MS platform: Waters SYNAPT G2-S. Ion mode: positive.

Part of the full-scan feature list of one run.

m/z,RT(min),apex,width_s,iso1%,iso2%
146.905,1.87,1.1e2,52,-,-
206.919,1.87,1.0e2,6,-,-
180.908,1.87,1.0e2,43,-,-
194.912,1.89,1.8e2,3,-,-
169.921,1.89,1.2e2,6,-,-
308.902,1.89,9.2e1,17,-,-
268.921,1.89,9.0e1,28,-,-
158.040,1.91,2.8e2,8,-,-
250.963,1.91,2.2e2,42,-,-
264.912,1.91,2.0e2,58,-,-
153.004,1.91,1.6e2,15,-,-
156.077,1.91,1.1e2,7,-,-
298.882,1.91,9.7e1,11,-,-
196.132,1.92,1.6e2,38,-,-
190.963,1.92,1.6e2,38,-,-
215.931,1.92,1.2e2,45,-,-
247.906,1.92,1.2e2,8,-,-
114.968,1.92,9.9e1,23,-,-
185.912,1.95,1.4e2,28,-,-
304.892,1.95,1.2e2,18,-,-
232.908,1.95,1.1e2,9,-,-
185.933,1.95,1.1e2,13,-,-
172.920,1.95,9.6e1,19,-,-
158.928,1.95,9.4e1,15,-,-
254.868,1.97,1.9e2,70,-,-
152.930,1.97,1.4e2,17,-,-
139.962,1.97,1.4e2,34,-,-
212.937,1.97,1.4e2,9,-,-
244.868,1.97,1.3e2,13,-,-
155.155,1.97,1.1e2,5,-,-
146.960,1.97,1.0e2,10,-,-
125.026,1.97,1.0e2,18,-,-
135.942,1.97,1.0e2,20,-,-
300.870,1.97,9.9e1,10,-,-
152.903,1.97,9.5e1,12,-,-
230.144,1.97,9.5e1,17,-,-
100.932,1.99,1.2e2,11,-,-
201.864,1.99,1.1e2,5,-,-
144.959,1.99,1.1e2,26,-,-
198.971,1.99,1.1e2,12,-,-
